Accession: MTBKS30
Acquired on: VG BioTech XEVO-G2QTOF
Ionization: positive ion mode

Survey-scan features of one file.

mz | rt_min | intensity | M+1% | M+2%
591.988 | 0.93 | 6.2e2 | 35 | -
491.172 | 0.93 | 5.6e2 | - | -
115.037 | 0.93 | 6.2e2 | - | -
166.085 | 0.93 | 5.5e2 | - | -
293.058 | 0.93 | 5.3e2 | - | -
836.153 | 0.93 | 5.0e2 | - | -
70.066 | 0.93 | 6.2e2 | - | -
458.188 | 0.93 | 1.2e3 | 11 | -
225.016 | 0.93 | 1.2e3 | - | -
476.157 | 0.93 | 6.4e2 | - | -
652.223 | 0.93 | 5.6e2 | - | -
836.114 | 0.93 | 6.3e2 | - | -
173.022 | 0.93 | 5.5e2 | - | -
441.102 | 0.94 | 1.4e3 | - | -
115.039 | 0.94 | 1.2e3 | - | -
783.222 | 0.94 | 8.5e2 | 27 | -
712.213 | 0.94 | 8.4e2 | - | -
397.043 | 0.94 | 8.0e2 | - | -
652.240 | 0.94 | 5.5e2 | - | -
147.066 | 0.94 | 1.3e3 | - | -
558.091 | 0.94 | 1.1e3 | - | -
187.108 | 0.94 | 8.1e2 | - | -
69.034 | 0.94 | 1.3e3 | - | -
558.084 | 0.94 | 1.1e3 | - | -
95.049 | 0.94 | 7.0e2 | - | -
286.091 | 0.94 | 6.3e2 | - | -
685.240 | 0.94 | 5.1e2 | 33 | -
99.044 | 0.94 | 1.1e3 | - | -
186.075 | 0.94 | 5.8e2 | - | -
576.100 | 0.94 | 1.2e3 | - | -
204.087 | 0.94 | 1.2e3 | - | -
271.082 | 0.94 | 8.0e2 | - | -
361.134 | 0.94 | 6.2e2 | - | -
265.110 | 0.94 | 5.4e2 | - | -
424.146 | 0.94 | 4.7e2 | - | -
652.230 | 0.95 | 7.2e2 | - | -
705.190 | 0.95 | 6.6e2 | - | -
259.086 | 0.95 | 4.9e2 | - | -
215.136 | 0.95 | 4.8e2 | - | -
229.155 | 0.95 | 1.2e3 | 10 | -
129.018 | 0.95 | 9.4e2 | - | -
335.078 | 0.95 | 9.3e2 | - | -
505.176 | 0.95 | 6.5e2 | - | -
348.075 | 0.95 | 5.7e2 | - | -
900.206 | 0.95 | 5.0e2 | - | -
426.159 | 0.95 | 8.9e2 | - | -
348.071 | 0.95 | 7.2e2 | - | -
153.076 | 0.95 | 5.9e2 | - | -
206.103 | 0.95 | 5.3e2 | - | -
883.248 | 0.95 | 5.0e2 | 81 | -
712.202 | 0.95 | 1.3e3 | 74 | -
174.113 | 0.95 | 1.2e3 | - | -
739.154 | 0.95 | 1.1e3 | - | -
883.267 | 0.95 | 6.1e2 | - | -
622.174 | 0.95 | 4.8e2 | - | -
289.092 | 0.95 | 1.3e3 | - | -
442.157 | 0.95 | 1.2e3 | - | -
370.084 | 0.96 | 1.0e3 | - | -
294.004 | 0.96 | 7.9e2 | - | -
189.039 | 0.96 | 6.4e2 | - | -
172.096 | 0.96 | 5.0e2 | - | -
523.184 | 0.96 | 1.3e3 | - | -
185.129 | 0.96 | 1.1e3 | - | -
326.115 | 0.96 | 8.6e2 | - | -
345.129 | 0.96 | 8.1e2 | - | -
215.141 | 0.96 | 6.8e2 | - | -
219.097 | 0.96 | 5.5e2 | - | -
162.076 | 0.96 | 5.4e2 | - | -
664.127 | 0.96 | 4.8e2 | - | -
142.123 | 0.96 | 1.4e3 | - | -
337.088 | 0.96 | 8.7e2 | - | -
124.039 | 0.96 | 8.5e2 | - | -
836.144 | 0.96 | 5.7e2 | - | -
739.176 | 0.96 | 5.2e2 | - | -
150.077 | 0.96 | 4.9e2 | - | -
160.108 | 0.96 | 7.1e2 | - | -
175.106 | 0.96 | 6.1e2 | - | -
347.152 | 0.96 | 4.8e2 | - | -
351.073 | 0.96 | 4.8e2 | - | -
302.063 | 0.96 | 1.0e3 | - | -
370.093 | 0.96 | 8.0e2 | - | -
263.092 | 0.96 | 5.1e2 | - | -
147.071 | 0.96 | 4.7e2 | - | -
229.151 | 0.96 | 7.2e2 | - | -
345.126 | 0.96 | 6.7e2 | - | -
326.121 | 0.96 | 6.4e2 | - | -
664.116 | 0.96 | 6.3e2 | - | -
231.098 | 0.96 | 4.7e2 | - | -
738.164 | 0.97 | 1.3e3 | - | -
739.163 | 0.97 | 1.2e3 | - | -
544.135 | 0.97 | 8.7e2 | - | -
245.085 | 0.97 | 8.0e2 | - | -
277.033 | 0.97 | 7.4e2 | - | -
370.078 | 0.97 | 7.2e2 | - | -
307.076 | 0.97 | 5.4e2 | - | -
175.112 | 0.97 | 4.7e2 | - | -
397.036 | 0.97 | 5.9e2 | - | -
181.045 | 0.97 | 5.0e2 | - | -
837.133 | 0.97 | 1.2e3 | - | -
836.128 | 0.97 | 7.6e2 | - | -
723.197 | 0.97 | 6.6e2 | - | -
174.076 | 0.97 | 8.8e2 | - | -
130.086 | 0.97 | 7.3e2 | - | -
337.083 | 0.97 | 5.7e2 | - | -
307.084 | 0.98 | 1.2e3 | - | -
650.210 | 0.98 | 9.5e2 | 20 | 24
384.080 | 0.98 | 5.7e2 | - | -
664.099 | 0.98 | 5.1e2 | - | -
650.226 | 0.98 | 7.5e2 | - | -
143.034 | 0.98 | 5.1e2 | - | -
335.078 | 0.98 | 1.0e3 | - | -
160.105 | 0.98 | 6.5e2 | - | -
307.075 | 0.98 | 5.5e2 | 25 | -
664.123 | 0.99 | 7.5e2 | - | -
160.099 | 0.99 | 7.1e2 | - | -
335.073 | 0.99 | 1.2e3 | - | -
277.037 | 0.99 | 8.4e2 | - | -
381.187 | 0.99 | 5.7e2 | - | -
379.176 | 0.99 | 4.9e2 | - | -
397.042 | 0.99 | 5.8e2 | - | -
723.210 | 0.99 | 4.9e2 | - | -
256.130 | 0.99 | 6.5e2 | - | -
461.204 | 0.99 | 5.3e2 | - | -
739.177 | 0.99 | 4.7e2 | - | -
325.116 | 0.99 | 1.2e3 | - | -
228.127 | 0.99 | 9.9e2 | - | -
346.047 | 0.99 | 7.8e2 | - | -
119.090 | 1.00 | 5.6e2 | - | -
397.049 | 1.00 | 5.1e2 | - | -
495.017 | 1.00 | 1.0e3 | 24 | -
228.121 | 1.00 | 6.8e2 | - | -
396.027 | 1.01 | 1.1e3 | - | -
335.074 | 1.01 | 8.3e2 | - | -
262.095 | 1.01 | 1.3e3 | - | -
187.003 | 1.02 | 8.1e2 | - | -
346.054 | 1.02 | 5.2e2 | - | -
277.035 | 1.02 | 6.9e2 | - | -
335.079 | 1.02 | 5.1e2 | - | -
142.125 | 1.03 | 4.8e2 | - | -
306.004 | 1.03 | 4.7e2 | 24 | -
261.037 | 1.03 | 1.2e3 | - | -
307.083 | 1.03 | 5.5e2 | - | -
189.040 | 1.04 | 7.1e2 | - | -
279.051 | 1.04 | 4.7e2 | - | -
307.087 | 1.05 | 6.1e2 | - | -
495.006 | 1.05 | 7.2e2 | 19 | -
172.060 | 1.05 | 5.3e2 | - | -
405.009 | 1.05 | 4.9e2 | - | -
251.071 | 1.08 | 5.7e2 | - | -
202.951 | 1.08 | 9.3e2 | - | -
230.990 | 1.09 | 5.9e2 | - | -
277.934 | 1.09 | 7.1e2 | - | -
205.951 | 1.09 | 1.4e3 | - | -
321.961 | 1.10 | 4.6e2 | - | -
251.068 | 1.10 | 6.8e2 | - | -
233.058 | 1.11 | 5.5e2 | - | -
322.971 | 1.11 | 5.2e2 | - | -
310.093 | 1.11 | 4.9e2 | - | -
189.039 | 1.11 | 4.8e2 | - | -
277.973 | 1.12 | 1.4e3 | - | -
277.936 | 1.12 | 8.4e2 | - | -
251.070 | 1.12 | 7.2e2 | - | -
286.919 | 1.12 | 4.9e2 | - | -
310.087 | 1.13 | 7.3e2 | - | -
142.086 | 1.13 | 4.7e2 | - | -
162.020 | 1.13 | 4.9e2 | - | -
113.963 | 1.14 | 4.8e2 | - | -
188.092 | 1.16 | 9.0e2 | - | -
263.015 | 1.16 | 5.3e2 | - | -
233.059 | 1.16 | 5.0e2 | - | -
85.028 | 1.16 | 4.9e2 | - | -
130.966 | 1.16 | 5.0e2 | - | -
95.013 | 1.16 | 1.4e3 | - | -
113.964 | 1.17 | 6.6e2 | - | -
150.058 | 1.17 | 8.1e2 | - | -
381.073 | 1.17 | 5.3e2 | - | -
131.034 | 1.18 | 6.8e2 | - | -
229.953 | 1.18 | 5.2e2 | 27 | -
175.024 | 1.18 | 7.6e2 | - | -
230.990 | 1.18 | 7.0e2 | - | -
72.081 | 1.19 | 8.9e2 | - | -
130.050 | 1.19 | 5.4e2 | - | -
309.095 | 1.21 | 8.1e2 | - | -
144.101 | 1.21 | 5.3e2 | - | -
174.075 | 1.21 | 6.1e2 | - | -
127.039 | 1.22 | 5.2e2 | - | -
381.081 | 1.22 | 7.8e2 | - | -
189.039 | 1.23 | 4.6e2 | - | -
202.951 | 1.24 | 9.9e2 | - | -
111.007 | 1.24 | 7.6e2 | - | -
263.016 | 1.24 | 5.2e2 | - | -
263.956 | 1.25 | 6.5e2 | 16 | -
335.938 | 1.25 | 4.7e2 | - | -
187.001 | 1.25 | 4.7e2 | - | -
277.032 | 1.25 | 5.2e2 | - | -
148.062 | 1.26 | 5.7e2 | - | -
335.937 | 1.26 | 5.9e2 | - | -
130.086 | 1.26 | 6.8e2 | - | -
263.957 | 1.27 | 6.6e2 | - | -
189.038 | 1.27 | 5.5e2 | - | -
160.060 | 1.28 | 1.0e3 | 16 | -
115.039 | 1.28 | 5.0e2 | - | -
307.099 | 1.28 | 5.0e2 | - | -
175.027 | 1.28 | 4.6e2 | - | -
147.027 | 1.29 | 5.2e2 | - | -
309.092 | 1.29 | 1.1e3 | - | -
147.030 | 1.29 | 4.6e2 | - | -
307.095 | 1.30 | 7.3e2 | - | -
130.966 | 1.31 | 6.1e2 | - | -
142.086 | 1.32 | 1.4e3 | - | -
335.938 | 1.32 | 4.8e2 | - | -
335.073 | 1.32 | 6.3e2 | - | -
277.032 | 1.34 | 4.6e2 | - | -
133.031 | 1.34 | 1.3e3 | - | -
264.108 | 1.35 | 5.0e2 | - | -
523.175 | 1.35 | 6.2e2 | - | -
82.029 | 1.36 | 7.6e2 | - | -
246.095 | 1.36 | 5.2e2 | - | -
226.071 | 1.36 | 5.4e2 | - | -
335.076 | 1.36 | 5.1e2 | - | -
300.048 | 1.36 | 5.0e2 | - | -
100.039 | 1.37 | 6.3e2 | - | -
277.031 | 1.37 | 4.7e2 | - | -
180.053 | 1.37 | 4.6e2 | - | -
82.030 | 1.37 | 7.1e2 | - | -
180.050 | 1.39 | 6.2e2 | - | -
263.955 | 1.40 | 5.3e2 | - | -
130.050 | 1.40 | 5.1e2 | - | -
245.059 | 1.40 | 4.9e2 | - | -
251.070 | 1.41 | 1.4e3 | - | -
263.956 | 1.42 | 6.0e2 | - | -
147.029 | 1.44 | 6.6e2 | - | -
335.940 | 1.44 | 4.9e2 | - | -
302.064 | 1.45 | 9.7e2 | - | -
188.092 | 1.45 | 5.6e2 | - | -
335.946 | 1.45 | 4.6e2 | - | -
84.045 | 1.46 | 1.4e3 | - | -
302.068 | 1.46 | 9.0e2 | - | -
263.955 | 1.47 | 5.7e2 | - | -
335.946 | 1.48 | 5.5e2 | - | -
335.937 | 1.48 | 7.9e2 | - | -
201.956 | 1.48 | 5.3e2 | - | -
335.942 | 1.50 | 6.1e2 | - | -
409.018 | 1.50 | 5.2e2 | - | -
175.022 | 1.50 | 5.5e2 | - | -
175.024 | 1.51 | 6.6e2 | - | -
158.959 | 1.51 | 5.6e2 | - | -
438.982 | 1.51 | 4.8e2 | - | -
393.982 | 1.51 | 1.2e3 | - | -
179.050 | 1.52 | 5.5e2 | - | -
263.957 | 1.52 | 8.0e2 | - | -
230.991 | 1.52 | 6.9e2 | - | -
111.007 | 1.52 | 1.2e3 | - | -
201.957 | 1.52 | 6.1e2 | - | -
335.941 | 1.52 | 7.5e2 | - | -
148.061 | 1.53 | 5.2e2 | - | -
147.028 | 1.53 | 9.6e2 | - | -
393.981 | 1.53 | 1.0e3 | - | -
437.968 | 1.54 | 5.8e2 | - | -
264.105 | 1.54 | 4.8e2 | - | -
130.048 | 1.55 | 5.2e2 | - | -
263.955 | 1.55 | 6.9e2 | - | -
141.958 | 1.60 | 1.1e3 | - | -
130.050 | 1.61 | 6.4e2 | - | -
188.091 | 1.62 | 1.3e3 | - | -
160.108 | 1.62 | 7.8e2 | - | -
128.950 | 1.64 | 6.5e2 | - | -
130.048 | 1.66 | 4.6e2 | - | -
344.093 | 1.67 | 4.7e2 | - | -
130.968 | 1.67 | 5.5e2 | - | -
202.951 | 1.69 | 7.6e2 | - | -
139.003 | 1.73 | 4.6e2 | - | -
229.155 | 1.74 | 6.0e2 | - | -
130.049 | 1.75 | 4.8e2 | - | -
332.129 | 1.76 | 4.9e2 | - | -
221.097 | 1.76 | 6.1e2 | - | -
183.084 | 1.76 | 5.2e2 | - | -
277.067 | 1.77 | 6.1e2 | - | -
136.076 | 1.77 | 1.4e3 | - | -
221.093 | 1.77 | 9.4e2 | - | -
228.123 | 1.77 | 8.9e2 | - | -
241.154 | 1.78 | 1.0e3 | - | -
202.951 | 1.78 | 6.6e2 | - | -
123.045 | 1.79 | 4.8e2 | - | -
175.086 | 1.79 | 5.8e2 | - | -
166.078 | 1.80 | 4.7e2 | - | -
308.089 | 1.81 | 1.1e3 | - | -
166.073 | 1.82 | 7.0e2 | 19 | -
176.092 | 1.82 | 1.2e3 | 9 | -
307.084 | 1.82 | 1.3e3 | - | -
202.953 | 1.82 | 5.8e2 | - | -
268.108 | 1.82 | 5.4e2 | - | -
241.158 | 1.83 | 5.5e2 | - | -
130.967 | 1.83 | 7.1e2 | - | -
165.057 | 1.83 | 4.6e2 | - | -
138.092 | 1.83 | 6.5e2 | 9 | -
202.956 | 1.85 | 4.7e2 | - | -
241.156 | 1.85 | 8.1e2 | - | -
229.158 | 1.85 | 5.1e2 | - | -
308.090 | 1.85 | 8.7e2 | - | -
176.093 | 1.85 | 5.4e2 | - | -
130.969 | 1.86 | 6.0e2 | - | -
202.953 | 1.86 | 5.7e2 | - | -
181.049 | 1.86 | 5.9e2 | - | -
229.160 | 1.86 | 5.0e2 | - | -
136.062 | 1.86 | 8.3e2 | - | -
308.087 | 1.86 | 7.3e2 | - | -
186.078 | 1.87 | 8.2e2 | - | -
128.951 | 1.88 | 6.0e2 | - | -
268.103 | 1.90 | 1.4e3 | - | -
152.056 | 1.91 | 7.1e2 | - | -
259.073 | 1.92 | 5.7e2 | - | -
198.150 | 1.92 | 6.6e2 | - | -
202.951 | 1.92 | 8.2e2 | - | -
307.082 | 1.93 | 7.1e2 | 31 | -
193.074 | 1.93 | 5.8e2 | - | -
130.968 | 1.94 | 5.1e2 | - | -
198.146 | 1.94 | 6.7e2 | - | -
337.097 | 1.95 | 6.0e2 | - | -
307.088 | 1.95 | 5.4e2 | - | -
140.107 | 1.95 | 9.3e2 | - | -
426.023 | 1.95 | 4.9e2 | - | -
165.055 | 1.95 | 4.6e2 | - | -
229.152 | 1.96 | 7.9e2 | - | -
356.103 | 1.96 | 5.0e2 | 30 | -
353.083 | 1.96 | 6.0e2 | - | -
353.087 | 1.96 | 6.6e2 | - | -
325.140 | 1.97 | 1.2e3 | 19 | -
229.156 | 1.97 | 6.7e2 | - | -
130.966 | 1.98 | 5.8e2 | - | -
180.086 | 1.99 | 7.2e2 | - | -
313.093 | 1.99 | 8.2e2 | - | -
221.090 | 2.00 | 7.9e2 | - | -
139.039 | 2.00 | 6.3e2 | - | -
467.055 | 2.00 | 5.1e2 | - | -
411.068 | 2.00 | 1.2e3 | - | -
147.066 | 2.00 | 5.2e2 | - | -
426.024 | 2.00 | 7.2e2 | - | -
180.088 | 2.01 | 1.4e3 | - | -
337.092 | 2.01 | 8.4e2 | - | -
165.054 | 2.02 | 6.6e2 | - | -
410.167 | 2.02 | 4.6e2 | - | -
411.064 | 2.02 | 9.5e2 | 21 | -
157.050 | 2.02 | 5.5e2 | - | -
353.087 | 2.02 | 1.1e3 | 29 | -
129.053 | 2.02 | 4.8e2 | - | -
221.093 | 2.03 | 1.3e3 | - | -
129.055 | 2.03 | 4.6e2 | - | -
313.094 | 2.03 | 9.7e2 | - | -
410.153 | 2.03 | 4.8e2 | - | -
467.057 | 2.03 | 4.6e2 | - | -
409.051 | 2.03 | 4.6e2 | - | -
605.235 | 2.03 | 6.7e2 | 35 | -
411.075 | 2.03 | 6.4e2 | 36 | -
164.047 | 2.04 | 6.0e2 | - | -
175.084 | 2.04 | 5.0e2 | - | -
307.082 | 2.04 | 4.9e2 | - | -
141.957 | 2.04 | 4.6e2 | - | -
337.097 | 2.04 | 6.9e2 | - | -
157.050 | 2.05 | 5.6e2 | - | -
337.089 | 2.05 | 4.8e2 | - | -
85.028 | 2.05 | 5.6e2 | - | -
308.088 | 2.05 | 7.8e2 | - | -
319.051 | 2.05 | 5.8e2 | 21 | -
318.049 | 2.06 | 4.9e2 | - | -
303.096 | 2.06 | 6.7e2 | - | -
690.145 | 2.06 | 5.4e2 | 45 | -
193.070 | 2.06 | 1.3e3 | - | -
229.106 | 2.06 | 8.7e2 | - | -
319.048 | 2.06 | 7.4e2 | - | -
605.226 | 2.06 | 5.2e2 | - | -
145.049 | 2.07 | 9.5e2 | - | -
127.039 | 2.07 | 7.4e2 | - | -
85.029 | 2.07 | 5.6e2 | - | -
181.050 | 2.07 | 6.8e2 | - | -
233.982 | 2.07 | 5.6e2 | - | -
166.086 | 2.08 | 7.5e2 | - | -
308.091 | 2.08 | 6.2e2 | - | -
282.156 | 2.08 | 4.8e2 | - | -
166.073 | 2.08 | 6.3e2 | 10 | -
166.087 | 2.08 | 5.8e2 | - | -
229.110 | 2.08 | 7.0e2 | - | -
318.042 | 2.08 | 6.2e2 | - | -
319.050 | 2.09 | 5.3e2 | - | -
180.088 | 2.09 | 1.1e3 | - | -
271.078 | 2.11 | 1.4e3 | - | -
538.127 | 2.11 | 7.5e2 | - | -
538.119 | 2.13 | 6.5e2 | - | -
88.112 | 2.14 | 5.7e2 | - | -
127.070 | 2.15 | 1.2e3 | - | -
345.144 | 2.15 | 5.2e2 | - | -
355.098 | 2.15 | 7.8e2 | - | -
476.122 | 2.15 | 4.6e2 | - | -
150.073 | 2.15 | 6.0e2 | - | -
128.950 | 2.16 | 5.0e2 | - | -
308.090 | 2.16 | 4.8e2 | - | -
190.107 | 2.16 | 8.7e2 | - | -
370.244 | 2.17 | 4.8e2 | - | -
141.959 | 2.17 | 5.0e2 | - | -
345.149 | 2.17 | 5.0e2 | - | -
